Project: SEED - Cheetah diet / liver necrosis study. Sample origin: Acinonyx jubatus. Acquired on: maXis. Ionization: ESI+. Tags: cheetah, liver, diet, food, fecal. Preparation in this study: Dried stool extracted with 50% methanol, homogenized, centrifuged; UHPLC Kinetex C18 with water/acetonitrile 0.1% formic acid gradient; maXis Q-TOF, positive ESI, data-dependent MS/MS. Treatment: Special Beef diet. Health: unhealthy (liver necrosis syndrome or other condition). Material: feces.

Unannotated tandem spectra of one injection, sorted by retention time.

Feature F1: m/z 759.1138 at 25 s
# LARGE (>25%)
121.064 622.030
# SMALL (<25%)
122.068 138.090 139.091 140.081 240.025 291.072 340.094 540.008 565.284 623.032 624.034 677.974

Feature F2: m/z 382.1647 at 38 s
# LARGE (>25%)
184.027 202.038 220.048
# SMALL (<25%)
84.961 138.023 156.033 174.043 185.032 192.052 203.043 204.043 221.049 255.101 283.096 284.101 301.105

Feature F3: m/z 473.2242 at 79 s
# LARGE (>25%)
195.076 223.071
# SMALL (<25%)
116.069 196.079 224.074 233.149 294.146

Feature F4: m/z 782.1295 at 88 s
# LARGE (>25%)
144.080
# SMALL (<25%)
145.083 161.106 162.111 622.030 623.030

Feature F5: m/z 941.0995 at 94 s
# LARGE (>25%)
320.079 644.011
# SMALL (<25%)
158.046 321.080 322.082 645.009

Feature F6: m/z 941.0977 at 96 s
# LARGE (>25%)
320.079 644.014
# SMALL (<25%)
321.080 322.074 645.010

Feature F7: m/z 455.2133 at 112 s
# LARGE (>25%)
195.077 223.071
# SMALL (<25%)
116.070 122.060 129.102 161.071 196.079 224.073 232.142 294.142 322.141

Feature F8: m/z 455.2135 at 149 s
# LARGE (>25%)
195.076 223.071
# SMALL (<25%)
116.070 121.072 166.049 179.082 196.078 224.073 232.146 294.145 295.152 322.138 323.144

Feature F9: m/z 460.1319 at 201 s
# LARGE (>25%)
136.062
# SMALL (<25%)
72.082 75.029 120.080 137.066 145.031 163.041 175.117 178.075 181.050 186.079 199.178 200.140 201.121 207.112 213.160 215.139 221.094 250.113 255.148 298.094 299.097

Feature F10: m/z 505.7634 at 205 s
# LARGE (>25%)
120.081 373.207
# SMALL (<25%)
70.065 86.097 103.055 121.084 129.102 130.085 147.112 197.126 199.109 215.139 227.103 249.123 258.145 267.148 268.151 276.155 277.119 295.143 374.213 474.256

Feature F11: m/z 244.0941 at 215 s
# LARGE (>25%)
172.086 198.065 216.076
# SMALL (<25%)
84.958 91.056 103.054 113.958 130.063 130.120 145.075 156.036 170.071 171.071 173.090 176.989 190.095 197.082 199.069 200.080 217.077 225.077

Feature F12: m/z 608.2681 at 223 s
# LARGE (>25%)
181.049
# SMALL (<25%)
86.097 116.071 129.105 137.059 140.072 151.039 155.079 167.069 179.069 182.053 201.121 215.137 255.206 343.163 400.680 487.169 493.190 494.174 505.182 529.235 608.267

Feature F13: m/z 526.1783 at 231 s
# LARGE (>25%)
485.152 503.163 504.165
# SMALL (<25%)
120.082 196.942 351.166 369.171 370.173 375.181 387.183 405.195 406.201 423.210 424.210 467.142 486.152 487.152 505.164 506.164 521.172

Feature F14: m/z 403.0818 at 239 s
# LARGE (>25%)
255.064 329.034
# SMALL (<25%)
145.104 149.099 177.129 199.073 227.064 256.068 274.036 283.040 293.012 301.034 311.023 312.029 313.037 320.215 330.039 331.045 344.959 347.045

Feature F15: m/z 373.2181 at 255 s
# LARGE (>25%)
136.062 250.092
# SMALL (<25%)
95.086 97.028 100.972 107.084 112.077 114.089 135.118 137.065 145.101 147.116 157.100 161.132 171.119 173.132 185.131 209.133 225.162 298.097 319.244 337.250

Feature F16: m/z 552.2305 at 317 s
# LARGE (>25%)
395.225 413.236 431.246 493.193 511.204 512.206 529.215
# SMALL (<25%)
215.178 357.277 396.230 397.233 414.240 415.243 432.247 449.257 494.196 495.196 513.204 530.218 531.216 547.224 548.230

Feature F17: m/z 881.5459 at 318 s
# LARGE (>25%)
355.263 356.266 357.278 373.274
# SMALL (<25%)
247.171 319.244 337.252 339.268 340.269 358.282 374.278 375.283 391.283

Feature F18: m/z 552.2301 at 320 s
# LARGE (>25%)
395.227 413.236 431.249 493.193 511.204 512.208 529.214
# SMALL (<25%)
147.117 357.281 396.229 399.114 414.239 417.130 432.249 449.260 494.196 495.191 513.207 530.217 531.212 547.224 548.228

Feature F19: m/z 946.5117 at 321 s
# LARGE (>25%)
357.278 423.362 424.368 441.373 442.376
# SMALL (<25%)
129.055 141.017 145.049 147.066 189.163 201.165 203.180 215.179 217.193 221.189 305.084 339.268 358.281 365.318 383.326 405.351 599.395

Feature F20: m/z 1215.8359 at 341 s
# LARGE (>25%)
823.540 824.545
# SMALL (<25%)
805.534 825.548 826.548 1215.836

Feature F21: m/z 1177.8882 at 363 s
# LARGE (>25%)
357.279 358.282 375.289 785.594
# SMALL (<25%)
339.268 340.271 359.285 376.293 393.300 767.583 768.587 786.597 787.601

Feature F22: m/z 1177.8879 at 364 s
# LARGE (>25%)
357.279 358.282 375.289
# SMALL (<25%)
339.268 340.271 359.285 376.293 393.299 767.582 768.586 785.593 786.597 787.600

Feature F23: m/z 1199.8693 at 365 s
# LARGE (>25%)
415.282 416.285
# SMALL (<25%)
357.279 413.266 417.288 433.292 434.296 807.575 808.579 809.582

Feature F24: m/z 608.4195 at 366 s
# LARGE (>25%)
357.278 431.248 447.242 449.256
# SMALL (<25%)
147.115 201.162 247.167 339.271 355.265 358.282 359.289 410.757 411.263 411.764 413.236 429.233 432.250 448.244 450.261 465.253 467.268 468.272

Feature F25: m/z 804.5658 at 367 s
# LARGE (>25%)
413.266 415.281
# SMALL (<25%)
355.265 357.280 358.284 374.277 408.312 414.270 416.284 433.292 434.297

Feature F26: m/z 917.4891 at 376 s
# LARGE (>25%)
917.493
# SMALL (<25%)
169.050

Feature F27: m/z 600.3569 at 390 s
# LARGE (>25%)
559.330 577.341 578.345 595.353
# SMALL (<25%)
560.334 561.334 579.349 585.316 595.249 596.355

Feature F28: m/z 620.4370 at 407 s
# LARGE (>25%)
477.988 540.006 558.017
# SMALL (<25%)
125.992 269.936 289.943 309.950 311.945 329.957 331.954 351.960 352.945 353.953 393.969 395.966 413.976 415.973 455.988 457.984 475.992 478.986 541.008

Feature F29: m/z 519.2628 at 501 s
# LARGE (>25%)
519.260
# SMALL (<25%)
251.044 307.107 308.111 363.168 364.177 419.236 517.375

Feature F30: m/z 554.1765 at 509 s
# LARGE (>25%)
223.063 225.042 281.051 285.009 299.060 355.069 356.070 550.628 551.632
# SMALL (<25%)
73.047 207.030 224.063 226.041 266.998 282.050 287.008 300.066 301.057 311.295 357.069 371.098 552.639

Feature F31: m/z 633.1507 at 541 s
# LARGE (>25%)
633.150
# SMALL (<25%)
73.048 223.064 225.045 225.058 227.035 281.051 283.265 285.008 287.005 299.063 300.060 301.060 311.293 343.013 355.070 356.073 357.067 358.067 361.027 362.028 373.101

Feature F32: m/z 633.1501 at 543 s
# LARGE (>25%)
633.151
# SMALL (<25%)
209.028 223.065 224.064 225.055 281.052 283.049 283.265 285.013 287.004 299.061 300.059 301.055 309.276 355.071 356.068 357.068 358.069 359.032 360.029 361.028 431.088

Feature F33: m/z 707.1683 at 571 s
# LARGE (>25%)
707.169
# SMALL (<25%)
73.047 223.063 225.051 283.048 285.010 286.010 299.061 300.061 301.058 355.069 356.071 357.069 358.067 359.033 360.025 361.026 371.101 372.102 373.096 429.092 431.089

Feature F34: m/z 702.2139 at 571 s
# LARGE (>25%)
223.064 299.063 355.069 356.071 359.029
# SMALL (<25%)
167.055 224.064 225.042 266.998 281.051 285.010 297.080 300.063 341.018 357.066 360.029 361.028 371.101 372.099 373.093 429.088 430.088

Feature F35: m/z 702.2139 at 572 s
# LARGE (>25%)
223.063 299.061 355.070 356.068 357.067 359.027
# SMALL (<25%)
73.048 149.043 167.054 225.043 266.999 281.048 285.010 286.013 297.082 300.063 341.018 360.027 361.021 371.100 429.092 430.087

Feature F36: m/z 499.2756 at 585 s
# LARGE (>25%)
499.275
# SMALL (<25%)
497.276 497.374

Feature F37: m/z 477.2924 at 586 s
# LARGE (>25%)
253.042 309.105 365.168
# SMALL (<25%)
91.052 147.118 177.012 254.044 271.049 307.108 310.108 327.122 363.172 364.184 366.164 461.261

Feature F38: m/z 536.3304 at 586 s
# LARGE (>25%)
253.042 282.280 309.105 365.168 499.272
# SMALL (<25%)
147.115 254.045 256.261 281.298 283.280 299.306 310.111 318.786 327.117 366.169 383.175 421.234 422.223 453.784 497.274 500.284 533.370

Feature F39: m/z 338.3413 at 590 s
# LARGE (>25%)
83.086 100.074 102.091 114.093 121.098 128.106 181.156 338.337

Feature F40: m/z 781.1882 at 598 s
# LARGE (>25%)
781.188
# SMALL (<25%)
223.062 266.999 283.046 285.011 299.064 300.063 301.057 341.014 355.069 356.070 357.067 358.071 359.029 359.061 360.030 361.023 371.099 372.102 373.099 430.088 431.086

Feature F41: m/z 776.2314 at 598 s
# LARGE (>25%)
223.064 299.062 355.069 356.069 359.029 371.099
# SMALL (<25%)
149.044 225.044 266.999 281.050 285.009 297.081 300.062 341.016 357.068 358.068 360.028 372.102 373.089 429.089 430.090 445.119

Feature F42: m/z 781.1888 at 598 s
# LARGE (>25%)
781.189
# SMALL (<25%)
223.063 225.055 281.053 285.010 286.011 287.008 299.063 300.062 301.059 355.069 356.071 357.068 358.070 359.028 360.029 361.028 371.102 372.103 373.097 430.089 431.089

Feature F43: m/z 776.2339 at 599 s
# LARGE (>25%)
223.063 299.062 355.069 356.071 359.029 371.099 429.087
# SMALL (<25%)
73.046 149.045 225.045 266.998 281.051 285.010 297.082 300.062 341.018 357.066 360.028 372.099 430.089 431.089 445.120

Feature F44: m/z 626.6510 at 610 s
# LARGE (>25%)
623.034 624.035
# SMALL (<25%)
190.903 225.038 283.267 287.944 333.956 355.061 413.972 416.973 456.981 475.996 477.996 478.993 540.010 541.005 542.016 559.030 560.024 622.022 623.956 625.034

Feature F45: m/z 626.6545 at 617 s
# LARGE (>25%)
623.031 624.034
# SMALL (<25%)
190.901 223.067 245.936 274.925 299.060 393.966 394.971 415.975 475.985 476.994 477.992 478.981 540.006 541.006 542.007 559.010 560.018 561.023 622.033 625.032

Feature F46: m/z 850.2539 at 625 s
# LARGE (>25%)
355.070 356.070 371.100
# SMALL (<25%)
167.057 223.062 225.044 266.999 281.052 285.008 297.082 299.061 300.060 341.018 357.069 358.069 359.030 360.028 372.103 373.091 429.089 430.089 445.119

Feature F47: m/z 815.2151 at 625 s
# LARGE (>25%)
221.084 239.095 281.050 299.060 355.068 356.070 359.027
# SMALL (<25%)
147.067 149.044 167.054 222.084 225.042 240.096 285.009 300.062 301.059 341.017 357.069 360.031 361.030 415.039 429.089

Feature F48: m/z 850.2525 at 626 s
# LARGE (>25%)
299.061 355.070 356.070 359.028 371.101
# SMALL (<25%)
223.063 225.044 266.998 281.050 285.010 297.083 300.060 341.019 357.067 360.029 361.026 372.102 373.096 429.088 430.087 431.086 445.121

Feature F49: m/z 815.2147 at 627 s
# LARGE (>25%)
221.083 239.093 281.048 299.062 355.070 356.071 357.067
# SMALL (<25%)
149.044 225.047 240.095 266.998 282.053 285.008 300.061 301.060 341.018 344.978 358.070 359.027 360.032 415.041 429.089

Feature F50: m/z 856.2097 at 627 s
# LARGE (>25%)
355.071 356.070 357.067 856.210
# SMALL (<25%)
223.063 266.998 297.080 300.064 301.063 342.018 343.013 358.070 359.028 360.031 361.025 371.101 372.101 373.095 374.104 429.091 430.085 432.090

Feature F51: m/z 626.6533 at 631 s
# LARGE (>25%)
623.033 624.035
# SMALL (<25%)
190.900 245.934 287.950 341.016 355.073 371.101 393.970 394.969 476.994 477.982 478.989 479.999 540.010 541.005 542.010 559.019 560.022 622.029 622.937 625.038

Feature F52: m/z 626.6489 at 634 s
# LARGE (>25%)
623.031 624.035
# SMALL (<25%)
190.901 223.059 284.809 299.062 331.954 393.964 394.970 415.967 456.988 457.193 476.997 478.002 478.997 539.999 541.010 542.013 558.007 622.034 622.958 625.037

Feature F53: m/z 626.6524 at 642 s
# LARGE (>25%)
623.031 624.036
# SMALL (<25%)
190.900 223.065 331.955 355.070 393.968 394.975 414.972 415.970 455.993 476.005 477.991 478.985 479.996 540.003 541.013 542.005 559.016 560.018 622.022 625.033

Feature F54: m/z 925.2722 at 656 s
# LARGE (>25%)
355.069 356.070 359.029 371.101 429.088
# SMALL (<25%)
149.046 223.063 225.044 281.050 285.009 297.085 299.061 341.018 357.067 360.031 361.026 372.100 373.084 430.089 431.085 445.121 922.015

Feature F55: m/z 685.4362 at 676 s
# LARGE (>25%)
685.436
# SMALL (<25%)
190.899

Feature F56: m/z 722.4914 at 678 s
# LARGE (>25%)
685.437
# SMALL (<25%)
439.206 495.267 496.268 551.330 552.330 607.391 608.397 663.459 664.455 686.444

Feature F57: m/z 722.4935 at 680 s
# LARGE (>25%)
685.438 686.442
# SMALL (<25%)
495.265 551.328 552.337 607.393 663.452 664.456 687.430

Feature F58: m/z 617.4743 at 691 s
# LARGE (>25%)
559.517 560.520
# SMALL (<25%)
223.064 270.003 329.957 413.974 415.968 455.989 457.985 475.994 477.989 540.007 558.000 561.526 615.426 615.572

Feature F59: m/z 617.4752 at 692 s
# LARGE (>25%)
559.518 560.522
# SMALL (<25%)
107.970 223.062 289.946 291.938 331.954 351.956 353.957 393.971 413.974 455.984 476.005 477.991 539.945 540.012 558.021 561.525 615.581

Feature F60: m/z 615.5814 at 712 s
# LARGE (>25%)
615.582

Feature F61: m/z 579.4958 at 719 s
# LARGE (>25%)
579.493
# SMALL (<25%)
576.410 577.413

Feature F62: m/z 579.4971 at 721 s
# LARGE (>25%)
579.498
# SMALL (<25%)
80.948 132.985 140.066 576.381
